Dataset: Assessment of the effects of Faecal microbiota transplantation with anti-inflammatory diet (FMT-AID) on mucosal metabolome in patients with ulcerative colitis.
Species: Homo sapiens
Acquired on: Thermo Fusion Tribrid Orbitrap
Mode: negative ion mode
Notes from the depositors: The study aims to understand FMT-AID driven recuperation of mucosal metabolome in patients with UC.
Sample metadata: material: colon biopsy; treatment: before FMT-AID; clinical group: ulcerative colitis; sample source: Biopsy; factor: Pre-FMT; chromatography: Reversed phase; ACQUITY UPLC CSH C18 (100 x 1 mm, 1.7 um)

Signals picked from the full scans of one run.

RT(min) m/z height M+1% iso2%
2.53 374.1206 3.5e5 16 -
2.56 289.0679 6.2e6 11 1
2.56 243.0624 5.0e6 10 1
2.56 89.0243 1.5e6 - -
2.56 279.0391 1.0e6 10 33
2.56 116.9284 9.4e5 - -
2.56 302.0454 7.5e5 11 4
2.56 75.0086 6.4e5 - -
2.56 311.0498 3.8e5 10 -
2.56 360.9982 1.5e5 7 -
2.56 333.0941 1.4e5 14 -
2.56 341.0393 1.3e5 - -
2.59 91.0035 4.7e6 - -
2.62 112.9854 7.7e5 - -
2.65 91.0035 4.6e6 - -
2.65 89.0242 1.7e6 - -
2.65 116.9284 1.1e6 - -
2.71 91.0035 4.9e6 - -
2.71 75.0086 7.9e5 - -
2.80 105.0192 1.6e5 - -
2.86 96.9599 4.1e5 - -
2.89 91.0035 5.0e6 - -
2.94 75.0086 7.5e5 3 -
2.97 91.0035 5.0e6 - -
2.97 103.0399 3.9e5 4 -
3.00 216.0336 1.0e6 8 4
3.06 91.0035 5.1e6 - -
3.12 91.0035 5.1e6 - -
3.12 89.0242 1.8e6 - -
3.24 611.1450 4.2e5 24 7
3.27 207.9312 3.4e5 4 4
3.30 91.0035 5.1e6 - -
3.33 116.9284 1.1e6 - -
3.33 404.1789 1.9e5 14 -
3.36 117.9285 1.4e5 - -
3.39 89.0243 1.7e6 - -
3.39 160.9354 2.9e5 - -
3.45 91.0035 5.3e6 - -
3.45 112.9855 9.9e5 - -
3.48 87.0086 2.4e5 - -
3.54 320.0625 4.4e5 11 2
3.57 91.0035 5.0e6 - -
3.60 91.0035 5.3e6 - -
3.60 273.0730 1.6e5 - -
3.62 235.9262 5.8e5 - -
3.65 116.9284 1.1e6 - -
3.65 242.9436 1.8e5 - -
3.71 112.9855 9.8e5 - -
3.71 145.0505 1.8e5 5 -
3.74 237.0915 1.5e5 8 -
3.77 302.0663 6.0e5 10 31
3.77 134.0471 2.9e5 - -
3.77 266.0896 1.6e5 - -
3.80 312.0952 4.8e6 12 1
3.80 112.9855 9.9e5 - -
3.80 329.0853 5.2e5 13 -
3.80 384.0985 5.1e5 13 4
3.83 89.0243 1.7e6 - -
3.83 350.1094 2.1e5 - -
3.92 267.0737 2.1e7 11 1
3.92 535.1544 2.2e6 21 3
3.92 335.0610 9.6e5 12 1
3.92 303.0503 4.0e5 10 32
3.92 557.1363 3.2e5 20 -
3.92 411.9960 1.8e5 10 -
3.92 397.0315 1.8e5 12 14
3.92 803.2359 1.4e5 34 -
3.95 282.0845 2.8e6 12 1
3.95 330.0693 6.2e5 10 -
3.95 550.1652 5.1e5 21 -
3.95 328.0900 2.4e5 12 -
3.95 267.0652 1.4e5 - -
3.98 350.0719 1.9e5 12 -
3.98 547.1198 1.7e5 18 -
4.01 131.0348 6.6e5 5 -
4.04 296.0997 1.7e5 - -
4.10 429.1265 7.7e5 17 3
4.10 411.1887 3.3e5 19 -
4.13 160.9354 2.9e5 - -
4.13 207.0775 1.4e5 - -
4.13 468.1514 1.3e5 18 39
4.13 180.0526 1.3e5 - -
4.16 251.0787 1.5e5 - -
4.19 303.0835 3.1e5 12 -
4.19 257.0780 2.0e5 10 -
4.25 181.0367 2.8e5 - -
4.28 89.0243 1.6e6 - -
4.28 365.1355 2.7e5 17 -
4.31 91.0035 5.4e6 - -
4.31 112.9855 1.0e6 - -
4.33 277.0865 1.3e5 - -
4.36 116.9284 1.1e6 - -
4.36 548.1038 7.9e5 18 4
4.36 308.9943 1.7e5 11 -
4.36 223.0725 1.3e5 - -
4.39 164.0716 1.0e6 9 -
4.39 283.0686 6.5e5 10 -
4.39 232.0592 4.4e5 9 -
4.39 294.0298 3.6e5 12 -
4.39 474.0733 2.9e5 22 -
4.39 593.1470 2.1e5 36 -
4.39 428.0678 1.5e5 15 -
4.43 437.5826 2.1e5 29 -
4.43 274.0934 1.7e5 12 -
4.46 587.1260 1.3e6 19 4
4.46 571.1311 1.3e6 20 -
4.49 253.0831 2.3e5 9 -
4.49 244.1304 2.3e5 11 -
4.49 217.1194 1.5e5 9 -
4.57 165.0417 5.5e5 5 -
4.57 131.0348 2.9e5 - -
4.57 287.0887 2.6e5 12 -
4.60 112.9855 1.0e6 - -
4.63 161.0454 2.2e5 8 -
4.69 201.1245 3.2e5 9 -
4.72 91.0035 5.4e6 - -
4.72 281.0781 1.3e6 13 1
4.72 225.0881 1.9e5 12 -
4.72 303.0600 1.7e5 13 -
4.72 158.0822 1.5e5 9 -
4.75 456.1084 7.5e5 17 4
4.75 473.0986 1.7e5 16 -
4.75 187.1088 1.5e5 9 -
4.78 309.1094 1.8e5 15 -
4.81 91.0035 5.3e6 - -
4.81 572.1150 2.9e5 20 4
4.87 91.0035 5.4e6 - -
4.90 259.1301 1.4e5 13 -
4.96 218.1035 2.7e6 10 1
4.96 286.0910 2.4e5 13 -
4.99 112.9855 1.1e6 - -
4.99 206.0459 2.2e5 - -
5.02 174.9560 9.8e5 - -
5.08 91.0035 5.4e6 - -
5.17 112.9855 1.1e6 - -
5.23 91.0035 5.6e6 - -
5.23 112.9855 1.1e6 - -
5.23 117.0555 2.7e5 12 -
5.23 288.1567 1.8e5 12 -
5.29 382.1006 3.5e5 17 -
5.32 151.0399 2.5e5 7 -
5.32 123.0450 2.1e5 9 -
5.35 145.0505 2.3e5 6 -
5.40 203.0826 1.6e6 11 1
5.40 271.0702 1.1e6 13 -
5.40 238.0544 4.3e5 11 5
5.40 407.1726 2.8e5 22 -
5.40 429.1546 2.5e5 26 -
5.40 333.0406 2.4e5 14 -
5.40 339.0576 2.1e5 12 -
5.43 116.9284 1.2e6 - -
5.49 89.0243 1.5e6 - -
5.49 116.9284 1.2e6 - -
5.49 186.0560 2.1e5 11 -
5.49 245.1297 1.6e5 17 -
5.52 195.0524 1.1e6 7 -
5.55 91.0035 5.5e6 - -
5.55 181.0506 4.8e5 10 -
5.55 246.0807 1.5e5 - -
5.58 116.9284 1.1e6 - -
5.58 264.0450 1.3e5 - -
5.64 91.0035 5.2e6 - -
5.64 191.0577 1.4e5 - -
5.67 258.0419 1.5e5 10 -
5.67 306.0556 1.5e5 - -
5.70 116.9284 1.1e6 - -
5.76 179.0574 3.4e5 8 -
5.82 112.9855 1.1e6 - -
5.82 174.9560 1.0e6 - -
5.85 146.9658 1.6e5 - -
5.91 416.2153 5.1e5 19 -
5.91 681.2854 1.6e5 27 -
5.94 91.0035 5.4e6 - -
5.94 410.1571 2.8e5 19 -
5.97 137.0243 1.9e6 7 -
6.00 259.1301 3.9e5 13 4
6.00 402.1785 3.0e5 20 -
6.09 180.0302 2.6e5 9 -
6.12 605.3156 3.6e5 31 5
6.12 392.1200 1.5e5 - -
6.18 181.0506 1.0e6 10 -
6.20 112.9854 1.1e6 - -
6.23 89.0243 1.4e6 - -
6.23 112.9855 1.2e6 - -
6.26 91.0035 5.7e6 - -
6.29 174.9560 1.1e6 - -
6.32 293.1145 2.8e5 17 -
6.32 221.9469 2.0e5 - -
6.41 290.0607 5.9e6 14 4
6.41 353.0563 4.3e5 11 4
6.41 326.0373 3.3e5 13 32
6.41 175.0611 1.9e5 6 -
6.41 358.0481 1.5e5 15 -
6.41 617.1054 1.5e5 31 42
6.50 210.0408 2.3e5 - -
6.53 121.0293 4.8e5 9 -
6.59 224.0565 2.1e5 - -
6.62 312.1567 2.1e5 14 -
6.68 91.0035 5.3e6 - -
6.68 369.0512 2.5e5 13 -
